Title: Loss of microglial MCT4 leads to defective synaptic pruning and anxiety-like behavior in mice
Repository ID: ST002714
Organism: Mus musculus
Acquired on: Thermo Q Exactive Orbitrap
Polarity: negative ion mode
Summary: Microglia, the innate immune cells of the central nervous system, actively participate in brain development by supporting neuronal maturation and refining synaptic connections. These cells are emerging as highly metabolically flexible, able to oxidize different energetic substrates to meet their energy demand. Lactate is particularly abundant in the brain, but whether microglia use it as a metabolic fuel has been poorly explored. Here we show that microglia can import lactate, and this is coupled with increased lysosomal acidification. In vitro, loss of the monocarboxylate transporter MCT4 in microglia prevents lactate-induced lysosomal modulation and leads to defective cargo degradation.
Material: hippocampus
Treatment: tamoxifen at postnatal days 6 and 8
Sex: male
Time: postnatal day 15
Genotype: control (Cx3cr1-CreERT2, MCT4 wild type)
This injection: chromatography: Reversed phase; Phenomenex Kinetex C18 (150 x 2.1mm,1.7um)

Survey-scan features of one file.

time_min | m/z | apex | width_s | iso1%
1.75 | 303.145 | 3.8e4 | 2 | -
1.75 | 315.181 | 3.4e4 | 2 | -
1.75 | 185.081 | 2.5e4 | 3 | -
1.75 | 305.032 | 1.3e4 | 4 | -
1.75 | 100.990 | 8.4e3 | 5 | -
1.75 | 120.019 | 8.3e3 | 10 | -
1.75 | 186.121 | 7.0e3 | 2 | -
1.76 | 255.088 | 9.3e4 | 2 | 31
1.76 | 241.144 | 6.5e4 | 3 | -
1.76 | 285.134 | 2.4e4 | 2 | -
1.76 | 159.083 | 1.7e4 | 4 | -
1.76 | 211.046 | 9.1e3 | 2 | -
1.76 | 219.175 | 8.5e3 | 60 | -
1.76 | 172.039 | 7.5e3 | 2 | -
1.76 | 114.935 | 6.7e4 | 4 | -
1.76 | 82.039 | 6.6e4 | 14 | -
1.76 | 157.068 | 6.2e4 | 4 | -
1.76 | 199.133 | 5.5e4 | 2 | -
1.76 | 115.039 | 5.3e4 | 39 | -
1.76 | 118.925 | 5.1e4 | 8 | -
1.76 | 114.933 | 4.6e4 | 63 | -
1.76 | 143.070 | 4.4e4 | 20 | -
1.76 | 158.911 | 4.2e4 | 6 | -
1.76 | 369.228 | 4.1e4 | 2 | -
1.76 | 239.093 | 4.0e4 | 7 | -
1.76 | 160.910 | 3.8e4 | 6 | -
1.76 | 119.033 | 3.3e4 | 4 | -
1.76 | 161.063 | 2.7e4 | 3 | -
1.76 | 235.100 | 2.1e4 | 3 | -
1.76 | 209.111 | 2.0e4 | 2 | -
1.76 | 177.094 | 1.8e4 | 4 | -
1.76 | 221.085 | 1.5e4 | 3 | -
1.76 | 225.149 | 1.4e4 | 2 | -
1.76 | 278.051 | 1.4e4 | 5 | -
1.76 | 226.996 | 1.3e4 | 5 | -
1.76 | 99.924 | 1.2e4 | 57 | -
1.76 | 253.111 | 1.1e4 | 2 | -
1.76 | 201.076 | 1.1e4 | 12 | -
1.76 | 197.117 | 1.0e4 | 4 | -
1.76 | 261.025 | 1.0e4 | 3 | -
1.76 | 180.972 | 9.2e3 | 3 | -
1.76 | 183.065 | 8.0e3 | 5 | -
1.77 | 240.160 | 8.7e4 | 3 | 13
1.77 | 362.969 | 8.3e4 | 1 | -
1.77 | 199.144 | 8.3e4 | 1 | -
1.77 | 363.060 | 7.5e4 | 4 | 22
1.77 | 249.153 | 6.7e4 | 2 | -
1.77 | 129.054 | 6.5e4 | 21 | -
1.77 | 307.065 | 6.5e4 | 4 | -
1.77 | 241.057 | 6.1e4 | 2 | -
1.77 | 175.079 | 5.4e4 | 4 | -
1.77 | 134.893 | 5.3e4 | 4 | -
1.77 | 123.055 | 4.0e4 | 10 | -
1.77 | 339.002 | 2.9e4 | 4 | -
1.77 | 321.080 | 2.8e4 | 4 | -
1.77 | 445.137 | 2.8e4 | 5 | -
1.77 | 367.031 | 2.7e4 | 4 | -
1.77 | 162.099 | 2.5e4 | 4 | -
1.77 | 223.045 | 2.5e4 | 5 | -
1.77 | 287.063 | 1.9e4 | 2 | -
1.77 | 301.078 | 1.6e4 | 2 | -
1.77 | 102.955 | 1.5e4 | 5 | -
1.77 | 215.092 | 1.5e4 | 12 | -
1.77 | 237.116 | 1.3e4 | 5 | -
1.77 | 125.059 | 1.3e4 | 11 | -
1.77 | 131.070 | 1.2e4 | 20 | -
1.77 | 211.133 | 1.1e4 | 6 | -
1.77 | 227.122 | 1.1e4 | 3 | -
1.77 | 353.070 | 1.1e4 | 4 | -
1.77 | 267.160 | 1.0e4 | 4 | -
1.77 | 122.974 | 9.4e3 | 5 | -
1.77 | 115.002 | 9.3e3 | 8 | -
1.77 | 331.140 | 8.9e3 | 3 | -
1.77 | 128.052 | 8.9e3 | 8 | -
1.77 | 279.127 | 8.6e3 | 2 | -
1.77 | 329.160 | 8.0e3 | 2 | -
1.77 | 226.986 | 7.0e3 | 4 | -
1.77 | 111.044 | 6.9e3 | 12 | -
1.77 | 184.097 | 6.8e3 | 5 | -
1.77 | 136.039 | 6.2e3 | 2 | -
1.78 | 187.133 | 7.1e4 | 2 | -
1.78 | 243.160 | 6.0e4 | 2 | -
1.78 | 163.078 | 2.8e4 | 4 | -
1.78 | 137.023 | 1.1e4 | 14 | -
1.78 | 225.007 | 1.0e4 | 2 | -
1.78 | 223.100 | 5.2e4 | 4 | -
1.78 | 93.000 | 2.9e4 | 4 | -
1.78 | 353.031 | 2.3e4 | 3 | -
1.78 | 128.003 | 1.6e4 | 5 | -
1.78 | 185.154 | 1.4e4 | 17 | -
1.78 | 199.169 | 1.3e4 | 22 | -
1.78 | 159.065 | 9.3e3 | 7 | -
1.78 | 378.076 | 8.9e3 | 2 | -
1.78 | 255.160 | 8.3e3 | 4 | -
1.78 | 317.123 | 8.1e3 | 3 | -
1.78 | 391.017 | 7.5e3 | 4 | -
1.79 | 301.040 | 9.8e4 | 4 | -
1.79 | 345.049 | 8.1e4 | 9 | -
1.79 | 152.967 | 4.9e4 | 5 | -
1.79 | 222.065 | 4.0e4 | 6 | -
